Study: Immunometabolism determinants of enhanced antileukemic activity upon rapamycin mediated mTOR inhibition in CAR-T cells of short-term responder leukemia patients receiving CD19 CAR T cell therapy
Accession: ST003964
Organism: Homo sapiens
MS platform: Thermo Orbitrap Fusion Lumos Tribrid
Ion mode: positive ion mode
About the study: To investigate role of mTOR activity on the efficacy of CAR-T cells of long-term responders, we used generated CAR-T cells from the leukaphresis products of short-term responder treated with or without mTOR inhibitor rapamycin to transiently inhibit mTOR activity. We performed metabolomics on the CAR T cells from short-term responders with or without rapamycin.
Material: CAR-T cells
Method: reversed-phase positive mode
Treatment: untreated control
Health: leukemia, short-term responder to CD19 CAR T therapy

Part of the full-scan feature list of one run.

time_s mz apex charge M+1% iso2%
108 129.0182 5.4e5 - - -
108 223.9916 4.6e5 - - -
108 281.0118 3.6e5 - - -
109 215.0162 2.2e6 1 8 -
109 247.0076 2.1e6 1 8 -
109 123.0804 5.9e5 - - -
110 194.1176 5.7e5 - - -
111 128.9507 6.4e5 - - -
111 153.0407 4.4e5 - - -
111 116.9661 7.6e5 - - -
112 470.1437 8.6e5 1 22 -
114 131.0310 4.5e5 - - -
114 263.1102 3.1e5 - - -
114 140.9820 3.1e5 - - -
117 116.9661 6.7e5 - - -
117 130.9663 5.1e5 - - -
117 118.0862 1.0e6 - - -
117 131.0531 9.4e5 - - -
117 129.0522 3.9e5 - - -
118 126.1365 1.5e6 - - -
118 208.1544 5.5e5 - - -
119 229.9748 1.0e6 - - -
119 128.9508 8.8e5 - - -
119 227.9984 4.8e5 1 23 17
119 335.0237 3.8e5 - - -
119 271.0012 3.4e5 - - -
120 152.0318 1.4e6 1 6 -
120 259.0925 1.1e6 1 12 -
120 123.0440 5.2e5 - - -
120 246.9774 4.9e5 - - -
120 274.9723 4.2e5 - - -
121 165.0546 2.1e6 1 18 -
121 608.0887 6.1e5 - - -
121 137.1325 5.1e5 - - -
121 147.0441 4.8e5 - - -
121 198.1576 3.1e5 - - -
121 136.0757 2.1e6 1 19 -
121 125.9862 7.3e5 - - -
121 130.9663 5.9e5 - - -
121 128.0193 4.4e5 - - -
121 119.0491 3.8e5 1 17 -
122 139.9633 5.8e5 - - -
122 151.0353 4.6e5 - - -
123 128.9508 1.0e6 - - -
123 135.9453 3.5e5 - - -
124 613.1590 1.8e6 1 28 11
124 128.0192 5.2e5 - - -
124 405.0096 5.0e5 - - -
124 118.0862 1.4e6 - - -
125 308.0820 1.5e6 2 23 -
125 484.1165 3.5e5 1 18 -
126 125.9862 8.2e5 - - -
126 116.9661 7.6e5 - - -
126 130.9664 6.8e5 - - -
126 236.9388 4.8e5 - - -
126 344.1339 4.5e5 1 24 -
126 200.9722 4.5e5 - - -
126 140.9821 3.9e5 - - -
127 186.9810 3.0e5 - - -
127 128.0192 5.0e5 - - -
127 172.9564 4.3e5 - - -
127 131.9298 3.9e5 - - -
128 159.9691 1.7e6 - - -
128 154.9902 4.3e5 - - -
128 111.9683 3.2e5 - - -
130 116.9661 6.7e5 - - -
130 105.0483 6.5e5 - - -
132 202.0325 9.2e5 - - -
132 395.9989 7.2e5 1 12 -
132 381.0345 5.3e5 - - -
132 103.0358 4.8e5 - - -
132 179.0166 3.4e5 - - -
133 218.0049 2.0e6 1 5 14
133 405.1093 2.0e6 1 13 3
133 202.9968 1.3e6 - - -
133 340.0562 6.2e5 - - -
133 274.9552 6.2e5 - - -
133 328.0328 4.6e5 - - -
133 285.0908 4.5e5 1 21 -
133 429.0894 4.5e5 1 21 -
133 334.0432 4.3e5 - - -
133 259.0081 3.8e5 - - -
133 297.0350 3.7e5 - - -
133 105.0484 1.7e6 - - -
133 267.0801 1.5e6 1 19 14
133 104.0421 1.4e6 - - -
133 167.0229 9.8e5 - - -
133 289.0751 6.0e5 - - -
133 211.9915 5.9e5 - - -
133 191.0339 5.7e5 1 11 16
133 145.0409 5.6e5 - - -
133 389.1316 5.4e5 1 27 -
133 344.0275 5.2e5 1 10 -
133 298.0228 4.9e5 - - -
133 305.0423 4.3e5 - - -
133 306.0421 3.3e5 - - -
133 339.0486 3.3e5 - - -
133 419.0676 3.2e5 - - -
133 333.9989 3.1e5 - - -
134 322.0769 1.3e6 1 12 -
134 263.0025 7.8e5 - - -
134 221.9761 5.6e5 - - -
134 235.0077 5.0e5 - - -
134 122.0331 3.4e5 - - -
135 239.9866 8.4e5 - - -
135 203.0080 3.6e5 - - -
135 226.0841 1.2e6 1 11 -
135 344.0586 4.4e5 - - -
135 244.0234 3.7e5 - - -
136 181.0261 1.3e6 - - -
137 135.9453 4.5e5 - - -
138 132.1018 9.5e5 - - -
139 198.0873 8.0e5 1 7 -
140 128.0192 5.1e5 - - -
140 122.0964 3.2e5 - - -
142 130.9664 7.6e5 - - -
142 140.9821 4.4e5 - - -
143 135.9453 5.6e5 - - -
144 126.1365 6.8e5 - - -
144 388.1095 3.1e5 2 31 -
144 137.9869 5.9e5 - - -
145 125.9862 8.4e5 - - -
145 128.0192 5.7e5 - - -
146 137.1325 5.3e5 - - -
146 135.9453 4.5e5 - - -
147 130.9664 6.6e5 - - -
148 128.9508 1.1e6 - - -
149 135.9453 5.1e5 - - -
149 137.1324 4.6e5 - - -
150 130.9664 6.9e5 - - -
150 184.9856 6.4e5 - - -
151 125.9862 8.3e5 1 5 -
151 139.9877 3.3e5 - - -
153 136.0618 3.1e5 - - -
153 268.1041 1.7e6 1 12 -
153 137.1325 4.9e5 - - -
154 126.1365 5.6e5 - - -
155 128.0192 5.7e5 - - -
156 135.9453 5.4e5 - - -
156 110.0087 4.3e5 - - -
157 130.0079 3.0e5 - - -
158 118.0862 1.6e6 - - -
158 125.9862 8.6e5 - - -
158 130.9664 7.9e5 - - -
158 128.0193 6.0e5 - - -
158 138.9860 5.5e5 - - -
158 139.9633 4.7e5 - - -
161 123.0804 5.1e5 - - -
162 128.9507 1.1e6 - - -
163 116.9662 1.0e6 - - -
164 110.0087 4.1e5 - - -
165 130.9664 6.6e5 - - -
168 167.1630 4.9e5 1 10 -
169 130.9664 7.2e5 - - -
169 137.1325 4.9e5 - - -
170 128.9508 1.1e6 - - -
172 137.9869 6.0e5 - - -
172 294.1550 5.6e5 1 15 -
173 128.0192 5.8e5 - - -
174 218.1388 1.4e6 1 11 -
175 156.9660 4.6e5 - - -
177 130.9664 7.1e5 - - -
177 128.0192 6.2e5 - - -
177 128.9508 1.0e6 - - -
177 176.9720 4.0e5 - - -
178 116.9662 1.1e6 - - -
178 135.9454 7.6e5 - - -
178 110.0087 4.5e5 - - -
179 153.1274 9.4e5 - - -
180 114.9712 4.2e5 - - -
182 125.9862 9.1e5 - - -
182 130.9664 6.8e5 - - -
182 128.0192 5.8e5 - - -
182 126.1364 4.5e5 - - -
183 137.1325 5.4e5 - - -
183 153.1274 1.0e6 - - -
183 232.9803 3.1e5 - - -
186 137.0458 7.7e5 1 7 -
186 130.9664 6.4e5 - - -
186 128.0192 6.0e5 - - -
186 118.9426 4.7e5 - - -
188 276.1441 3.7e5 1 16 -
188 123.0804 4.8e5 - - -
189 125.9862 8.4e5 - - -
189 137.1325 5.3e5 - - -
190 116.9662 1.3e6 - - -
190 128.0192 6.0e5 - - -
190 126.1364 3.9e5 - - -
192 128.9508 9.9e5 - - -
194 126.1364 3.5e5 - - -
195 113.9637 2.2e6 - - -
195 137.9869 5.9e5 - - -
196 123.0804 4.9e5 - - -
197 135.9454 9.1e5 - - -
198 128.0192 5.9e5 - - -
199 130.9664 7.0e5 - - -
199 137.1324 5.6e5 - - -
199 123.0804 4.6e5 - - -
199 118.9426 5.6e5 - - -
201 126.1364 3.8e5 - - -
